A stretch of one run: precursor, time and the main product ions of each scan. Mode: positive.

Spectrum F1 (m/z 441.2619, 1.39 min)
# ProductMz,I
104.0543,19
109.1040,100
114.0931,19
119.0849,19
135.0866,28
143.0838,19
159.0850,19
170.1667,19
174.0584,28
176.0665,19
180.0681,19
198.1488,37
210.1504,37
244.1994,28
279.0897,28
336.2348,28
337.2147,28
424.3112,28

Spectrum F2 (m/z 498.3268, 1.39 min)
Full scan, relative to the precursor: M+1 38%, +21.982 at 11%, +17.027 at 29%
# ProductMz,I
60.0517,5
70.0687,36
86.1010,5
133.0884,5
146.1221,5
169.0978,5
183.1492,25
210.1524,5
211.1457,100
240.1385,11
259.2020,14
282.1759,5
283.1706,5
296.2025,5
325.2231,11
356.2520,73
435.3353,8
453.3415,22

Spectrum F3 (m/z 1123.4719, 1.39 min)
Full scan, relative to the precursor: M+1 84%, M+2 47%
# ProductMz,I
535.2747,4
536.2603,8
537.2369,22
587.2153,100
588.2339,4
589.2192,4

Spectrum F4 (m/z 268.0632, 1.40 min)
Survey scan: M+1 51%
# ProductMz,I
57.0349,7
59.0518,100
73.0307,5
81.0705,5
98.9872,5
117.0738,14
124.0379,5
130.0693,5
131.0713,18
136.0602,9
137.0652,5
144.0807,5
158.0957,30
159.1063,9
180.0341,5
186.0915,14
223.9745,7
240.0667,62

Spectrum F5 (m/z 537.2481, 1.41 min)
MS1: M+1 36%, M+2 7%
# ProductMz,I
281.0510,1
282.0532,1
509.2512,1
537.2435,100

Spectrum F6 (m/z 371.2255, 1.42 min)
# ProductMz,I
57.0711,19
70.0688,19
83.0501,19
86.0999,28
89.0640,19
95.0880,19
100.1160,19
101.0589,28
111.0444,28
129.0538,38
157.0482,19
196.0304,19
208.1470,19
209.1721,19
210.1508,100
227.1810,19
258.1402,19
337.2076,19

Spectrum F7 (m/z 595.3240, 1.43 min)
# ProductMz,I
60.0496,2
90.0548,3
117.1060,3
147.0786,2
177.0882,17
187.1093,2
199.0641,2
211.1440,2
274.1471,2
314.2036,3
535.2237,4
539.2495,5
553.2339,5
563.2276,3
567.1865,3
577.2947,3
578.2439,3
595.3215,100

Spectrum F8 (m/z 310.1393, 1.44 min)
# ProductMz,I
43.0212,10
59.0519,26
85.0430,21
91.0576,16
96.0482,32
101.0602,89
109.1012,10
119.0497,26
127.0327,76
128.0388,10
130.0662,21
133.0999,10
136.0784,100
137.0571,21
166.1217,21
179.0721,41
216.0689,21
292.0672,16

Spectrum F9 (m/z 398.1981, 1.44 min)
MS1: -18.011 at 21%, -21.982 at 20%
# ProductMz,I
67.0530,20
72.0792,10
85.1065,10
86.1011,10
89.0626,30
91.0644,10
107.0879,10
109.0659,10
129.0601,10
133.0902,40
149.0226,20
172.0621,20
174.0605,100
194.0500,20
266.1005,20
337.1454,20
352.3509,20
380.1755,20

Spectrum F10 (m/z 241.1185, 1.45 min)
# ProductMz,I
69.0713,40
82.0681,40
85.0676,60
91.0590,60
95.0852,40
96.0812,60
97.0686,40
107.0908,40
108.0147,40
114.0947,60
128.0484,40
137.0802,40
140.0776,40
143.0773,100
146.0628,40
157.0499,40
196.9679,60
223.9874,100

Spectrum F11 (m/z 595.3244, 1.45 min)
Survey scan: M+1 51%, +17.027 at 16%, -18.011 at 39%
# ProductMz,I
70.0711,4
72.0792,4
86.0972,4
105.0674,4
117.1059,4
143.0823,4
177.0844,7
187.1072,11
199.0699,7
274.1631,4
282.1455,4
296.1642,4
314.2033,11
411.2546,4
418.1512,4
535.2330,7
553.2236,7
595.3245,100

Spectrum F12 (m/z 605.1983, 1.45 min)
# ProductMz,I
177.0844,35
201.0855,18
229.1442,18
256.1277,35
342.0943,18
371.1251,35
389.1354,18
403.1926,18
460.1775,18
487.2271,18
501.2162,70
517.2202,35
529.2387,70
545.2308,35
546.2419,35
587.2194,35
588.2141,35
595.3210,100

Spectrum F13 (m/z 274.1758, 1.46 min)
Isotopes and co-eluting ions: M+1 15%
# ProductMz,I
83.0654,6
84.0481,52
86.1011,76
101.0787,4
116.0757,5
144.0708,100
161.0962,26

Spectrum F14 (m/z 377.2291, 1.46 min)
# ProductMz,I
60.0441,25
86.1011,50
89.0613,50
94.0644,25
100.0457,25
107.0530,25
109.1012,25
113.0360,25
116.0484,25
117.0603,25
125.1015,25
129.0714,25
133.0870,25
139.0749,25
169.1017,50
214.1481,50
252.0890,50
377.2277,100

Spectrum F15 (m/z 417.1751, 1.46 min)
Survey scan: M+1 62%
# ProductMz,I
60.0431,33
70.0676,100
82.0681,67
84.0468,33
86.0959,67
90.0574,67
112.0685,33
129.0554,33
133.0789,33
134.0859,33
142.0655,33
157.0412,33
161.0998,100
171.1160,33
177.0882,67
264.0917,67
377.2195,67
417.1692,67

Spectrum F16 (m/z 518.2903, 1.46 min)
# ProductMz,I
70.0700,6
86.1011,6
134.1070,6
137.0605,6
147.0786,6
151.0745,6
161.0944,6
187.1380,6
198.1511,6
201.0915,6
215.1404,11
298.1870,11
302.1751,11
359.2533,6
461.1941,6
500.1631,6
500.2919,6
518.2884,100

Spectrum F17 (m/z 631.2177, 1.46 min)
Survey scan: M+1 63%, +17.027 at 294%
# ProductMz,I
117.1105,67
167.1085,33
187.0938,33
251.1082,33
254.1324,33
265.1249,33
323.0807,33
372.1032,33
373.1448,33
381.2533,33
387.1920,33
396.0770,33
445.0387,33
448.1302,33
455.2112,33
499.3526,33
505.1820,33
518.2788,100

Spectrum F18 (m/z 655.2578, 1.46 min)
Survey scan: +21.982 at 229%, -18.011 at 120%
# ProductMz,I
117.1059,33
157.0464,67
387.2252,33
471.0238,29
472.1590,29
536.2676,33
547.1655,33
554.1861,33
555.1691,33
595.1636,33
596.1994,33
598.1946,33
617.1880,33
623.2319,33
631.2103,100
631.3444,33
637.2335,33
638.2272,33

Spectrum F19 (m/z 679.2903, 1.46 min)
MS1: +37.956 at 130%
# ProductMz,I
117.1044,10
177.0863,29
179.0647,10
187.0208,10
237.1388,10
260.1534,10
274.0632,10
373.1340,100
535.2657,20
549.2614,20
550.2630,20
551.2458,29
567.2533,20
590.2474,20
606.2711,39
622.2429,20
637.2335,20
661.2297,20

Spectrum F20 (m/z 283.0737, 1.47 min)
# ProductMz,I
95.0893,4
98.0611,8
130.0679,100
136.0784,5
180.0853,4
194.0697,5

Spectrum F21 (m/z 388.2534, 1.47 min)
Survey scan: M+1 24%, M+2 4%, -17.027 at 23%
# ProductMz,I
45.0370,20
86.0998,3
87.0465,6
89.0627,100
129.0570,10
133.0854,41
177.1144,12

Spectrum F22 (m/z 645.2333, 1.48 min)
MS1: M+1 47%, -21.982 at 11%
# ProductMz,I
498.2133,2
499.2175,3
513.2269,2
527.1945,4
531.2354,7
535.2625,3
541.2189,2
543.1985,2
549.2416,3
553.1809,3
567.1998,2
585.1985,2
589.2304,2
591.2481,53
601.2574,2
603.2093,10
645.2294,100

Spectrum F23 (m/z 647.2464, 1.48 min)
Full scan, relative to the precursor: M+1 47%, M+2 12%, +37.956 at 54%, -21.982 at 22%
# ProductMz,I
117.1029,1
461.3329,1
474.1856,1
482.2029,1
498.1976,2
515.2568,2
527.1848,3
529.2195,4
535.2625,4
543.2247,4
553.1908,2
555.1856,2
567.1863,2
587.2196,2
603.2266,3
605.2300,4
645.2258,25
647.2406,100

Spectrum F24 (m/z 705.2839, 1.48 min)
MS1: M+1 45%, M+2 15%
# ProductMz,I
507.2339,14
531.2322,4
532.2367,100
533.2357,4
534.2519,9
647.2477,15
677.2760,3
687.2672,73
705.2806,77

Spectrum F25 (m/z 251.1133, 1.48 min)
# ProductMz,I
59.0551,61
69.0724,12
79.0624,8
93.0611,4
97.0686,12
110.0351,8
128.0451,8
137.0488,100
149.0773,8
175.0629,8
196.9697,8
216.1079,8
222.7565,8
223.9788,20
224.7913,8
225.1876,8
227.1361,8
228.9972,8

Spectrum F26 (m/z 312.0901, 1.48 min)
# ProductMz,I
43.0221,33
57.0349,33
72.0875,33
91.0549,100
100.0765,67
128.0419,33
129.0297,67
133.0641,33
137.0800,67
192.0739,67
199.1074,67
204.0955,67
232.0996,67
260.0942,67
266.1598,67
284.1054,67
294.0877,67
312.0893,67

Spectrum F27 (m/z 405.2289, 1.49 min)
# ProductMz,I
56.0522,15
61.0149,7
72.0827,15
86.0971,15
93.0760,7
97.0630,7
100.1187,7
101.0672,7
104.0514,7
128.0769,7
129.0728,7
164.0739,22
169.0248,15
173.1308,15
187.1455,15
197.1354,15
201.1211,15
405.2292,100

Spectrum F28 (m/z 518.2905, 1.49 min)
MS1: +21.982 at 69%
# ProductMz,I
86.0984,6
120.0745,6
128.0737,6
147.0800,6
149.0705,6
151.0968,6
157.0973,6
164.0613,6
170.0824,6
177.0917,6
215.1092,6
217.1379,6
229.1461,6
260.0919,6
318.1460,13
359.2715,13
405.2207,19
518.2845,100

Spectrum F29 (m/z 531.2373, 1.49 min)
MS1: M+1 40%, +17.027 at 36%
# ProductMz,I
69.0724,2
70.0711,4
90.0573,2
105.0025,4
117.0708,2
135.1144,2
147.0835,2
159.0779,2
177.0861,4
203.0469,4
260.2052,4
302.1526,4
387.2523,4
469.3015,4
486.3058,4
514.3091,4
518.3036,4
531.2347,100

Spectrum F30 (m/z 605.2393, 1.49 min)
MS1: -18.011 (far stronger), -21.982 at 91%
# ProductMz,I
147.0766,2
159.0638,2
177.0879,2
199.0618,2
203.0509,2
245.0963,2
263.1467,2
389.1516,6
501.2472,4
529.2285,11
531.2411,30
545.2336,4
546.2513,6
549.2310,4
561.2341,4
587.3073,4
588.2306,4
605.2327,100

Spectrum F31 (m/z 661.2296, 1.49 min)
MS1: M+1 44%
# ProductMz,I
72.0851,6
117.0890,6
221.1423,6
223.1342,6
372.2246,6
383.2089,6
497.1843,100
498.2095,6
506.1324,6
528.1783,6
529.2090,11
549.2375,11
567.2759,11
573.2088,17
587.1915,11
591.2473,11
605.2396,11
609.2599,52

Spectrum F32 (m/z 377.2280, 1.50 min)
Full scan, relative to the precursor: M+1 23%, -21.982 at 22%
# ProductMz,I
45.0370,67
55.0592,33
57.0720,33
60.0495,33
79.0587,33
87.0568,33
88.0430,33
89.0639,100
93.0747,33
95.0892,33
104.0514,33
111.0471,67
121.1038,67
131.0890,67
157.0427,67
210.1484,67
214.1457,67
318.1284,67

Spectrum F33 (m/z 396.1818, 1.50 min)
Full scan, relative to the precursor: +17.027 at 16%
# ProductMz,I
72.0839,11
87.0450,4
89.0665,4
101.0644,29
105.0716,8
121.0945,4
129.0472,4
130.0517,8
133.0917,4
136.0602,4
141.0621,4
145.1047,4
162.0605,8
174.0621,100
219.1095,8
222.1361,8
284.1647,8
296.2001,8

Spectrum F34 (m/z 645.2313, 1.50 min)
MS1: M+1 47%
# ProductMz,I
497.2251,1
498.2095,1
499.2011,1
513.2293,2
525.1791,1
526.1908,2
527.2002,8
539.2159,1
541.2279,1
543.1945,2
544.2070,1
553.1867,2
559.2284,1
585.2114,3
589.2262,3
603.2084,5
619.1996,8
645.2285,100

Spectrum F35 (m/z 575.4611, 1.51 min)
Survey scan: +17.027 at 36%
# ProductMz,I
159.0941,25
178.0695,50
184.1054,50
187.0804,25
244.1142,25
265.2211,50
268.1286,25
272.1103,25
276.1073,25
279.2052,25
298.1313,25
300.1340,25
317.2373,25
333.2273,25
341.1932,25
361.2378,25
535.2789,50
557.4495,100

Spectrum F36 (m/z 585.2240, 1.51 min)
# ProductMz,I
89.0667,9
133.0870,9
175.0911,5
177.1181,5
240.0889,5
505.2516,19
507.2372,9
513.2142,14
521.2520,14
531.2323,29
534.2617,9
535.2756,9
539.1973,19
541.2549,9
549.2483,100
552.2526,31
567.2400,9
568.2679,9

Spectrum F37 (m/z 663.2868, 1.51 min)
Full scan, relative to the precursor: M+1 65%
# ProductMz,I
117.0938,5
495.2506,10
499.2019,25
532.2401,10
534.2682,15
535.2529,33
536.2547,20
537.2477,20
549.2384,10
550.2598,33
551.2492,32
566.2397,10
567.2701,10
575.2268,15
592.2191,100
606.2643,15
607.2578,10
607.3893,15

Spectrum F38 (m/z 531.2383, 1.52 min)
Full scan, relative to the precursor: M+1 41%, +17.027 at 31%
# ProductMz,I
105.0041,2
117.1014,2
147.0513,1
175.1506,2
177.0882,2
189.1253,2
211.1461,2
268.1654,2
302.1507,3
327.2365,2
341.1725,2
367.2292,2
387.2336,4
415.2313,4
486.3004,3
487.2491,2
514.3004,3
531.2323,100

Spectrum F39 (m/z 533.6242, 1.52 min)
# ProductMz,I
143.0152,4
226.1337,4
431.2176,9
433.2451,23
446.2462,7
447.2085,30
461.2274,100
462.2360,29
474.2439,11
477.2599,18
478.2613,7
490.2689,7
503.2383,94
504.2382,29
505.2611,11
519.2327,13
531.2226,21
531.3327,7

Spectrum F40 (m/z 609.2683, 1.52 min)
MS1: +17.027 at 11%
# ProductMz,I
355.0627,1
461.2365,1
503.2352,1
515.2410,1
521.2552,1
531.2226,3
533.2423,6
534.2552,28
535.2496,1
536.2384,3
549.2417,8
550.2466,3
552.2659,4
553.2703,4
567.2668,3
577.2339,3
591.2619,8
609.2610,100

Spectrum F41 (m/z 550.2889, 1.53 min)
# ProductMz,I
93.0558,9
163.0605,12
374.1823,10
449.2283,7
463.1909,7
477.2228,84
478.2241,13
479.1957,9
491.2461,7
494.2313,20
506.2594,7
507.2274,52
508.2343,7
521.2035,20
522.2595,46
532.2235,9
533.2549,13
535.2330,100

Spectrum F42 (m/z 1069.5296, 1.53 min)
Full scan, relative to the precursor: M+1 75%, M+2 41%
# ProductMz,I
535.2623,100
550.2529,5

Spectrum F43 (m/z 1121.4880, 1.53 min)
# ProductMz,I
533.2484,4
535.2655,100
587.2125,20

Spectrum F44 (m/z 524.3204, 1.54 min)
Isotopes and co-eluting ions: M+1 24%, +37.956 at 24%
# ProductMz,I
87.0425,2
89.0639,6
110.0971,2
120.0669,2
133.0885,8
157.0464,2
177.1143,2
189.1174,2
235.1413,2
239.1490,2
246.0544,2
265.1591,2
462.3021,4
480.3191,6
488.2947,4
492.1715,4
506.3131,4
524.3168,100

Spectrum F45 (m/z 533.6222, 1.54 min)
# ProductMz,I
125.1046,6
143.0184,11
293.0959,6
329.2119,6
433.2360,29
446.2370,11
447.2082,35
461.2422,100
462.2357,39
477.2535,29
489.2703,11
490.2717,11
503.2317,97
504.2441,29
505.2418,11
506.2562,17
519.2324,11
524.3201,29

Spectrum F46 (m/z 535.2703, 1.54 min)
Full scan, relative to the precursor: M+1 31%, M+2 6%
# ProductMz,I
507.2685,100

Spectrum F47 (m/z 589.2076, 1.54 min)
# ProductMz,I
535.2655,100

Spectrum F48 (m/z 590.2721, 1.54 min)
# ProductMz,I
534.2549,100
535.2687,6
546.2156,4
550.2529,48

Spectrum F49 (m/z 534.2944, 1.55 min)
# ProductMz,I
433.2328,13
447.2168,39
461.2268,100
462.2353,48
504.2311,42
519.2352,14

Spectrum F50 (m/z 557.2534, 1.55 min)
# ProductMz,I
461.2238,6
534.2578,100

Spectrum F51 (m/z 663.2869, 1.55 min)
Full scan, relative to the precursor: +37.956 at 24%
# ProductMz,I
478.2360,11
495.2593,11
499.2075,35
507.2302,11
534.2578,27
535.2619,96
537.2339,27
538.2375,16
549.2508,30
550.2426,90
551.2583,100
566.2356,27
567.2493,90
583.2380,16
590.2706,27
606.2531,39
607.3712,52
663.2938,37

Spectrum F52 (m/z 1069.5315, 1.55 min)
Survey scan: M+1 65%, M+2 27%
# ProductMz,I
535.2586,100

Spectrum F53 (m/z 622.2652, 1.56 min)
# ProductMz,I
466.2289,6
477.2255,6
479.2230,6
493.2130,6
507.2365,7
522.2623,11
523.2455,9
524.3133,21
534.2512,79
535.2196,22
537.2371,15
538.2506,13
549.2311,35
550.2426,100
565.2228,20
566.2490,43
582.2373,9
622.2597,25

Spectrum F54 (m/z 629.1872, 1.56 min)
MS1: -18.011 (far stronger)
# ProductMz,I
70.0699,7
133.0852,10
134.0938,7
177.1142,10
221.1257,7
239.0011,10
323.0727,7
336.0520,7
364.0391,19
379.0773,7
381.0690,100
415.2508,7
494.2340,7
535.2131,10
549.2442,10
550.2557,18
566.2523,10
611.1728,10

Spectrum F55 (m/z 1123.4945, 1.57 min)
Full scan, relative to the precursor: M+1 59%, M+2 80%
# ProductMz,I
533.2456,20
534.2520,4
535.2594,100
536.2710,17
537.2705,8
587.2095,3
588.2179,5
589.2374,33

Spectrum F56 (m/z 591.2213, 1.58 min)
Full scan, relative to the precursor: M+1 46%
# ProductMz,I
515.2155,1
535.2626,2
547.2247,1
551.2492,1
591.2209,100

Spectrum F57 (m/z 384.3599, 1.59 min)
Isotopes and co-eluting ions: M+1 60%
# ProductMz,I
57.0361,4
59.0552,12
71.0901,4
81.0694,4
87.0439,4
89.0614,8
96.0827,4
108.0850,8
117.0969,8
119.0836,4
120.0886,4
138.0792,4
149.0965,4
154.0688,4
156.1040,4
157.0870,4
161.1284,4
384.3604,100

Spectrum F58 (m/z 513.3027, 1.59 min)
# ProductMz,I
89.0587,50
90.0641,50
133.0936,50
134.0941,25
135.0853,25
169.0945,25
177.1145,25
185.1385,25
199.1435,25
201.1614,25
216.0877,100
298.0877,50
300.1146,100
327.2061,50
328.2007,50
359.2535,50
393.2047,50
513.3004,75

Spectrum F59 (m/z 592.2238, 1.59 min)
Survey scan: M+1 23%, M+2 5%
# ProductMz,I
516.2113,1
532.2079,1
535.2759,1
536.2712,1
548.2478,1
557.4464,1
590.4048,1
592.2193,100

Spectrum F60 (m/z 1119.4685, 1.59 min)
# ProductMz,I
531.2358,4
533.2555,6
592.2261,100

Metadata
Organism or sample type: Haliotis discus hannai
Instrument: ABI Sciex 5600 TripleTOF
Study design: Juvenile Pacific abalone were acclimated at 10 °C or 30 °C for 62 days, then exposed to acute 31 °C heat stress. Hepatopancreas metabolomes were compared before and after heat exposure to study metabolic adaptation to heat.
Run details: material: hepatopancreas; treatment: 31 °C acute heat for 3 hours; acclimation: 30 °C for 62 days; method: positive ion mode, HILIC; chromatography: HILIC; Acquity UPLC BEH Amide (100 x 2.1mm, 1.7µm)
Project: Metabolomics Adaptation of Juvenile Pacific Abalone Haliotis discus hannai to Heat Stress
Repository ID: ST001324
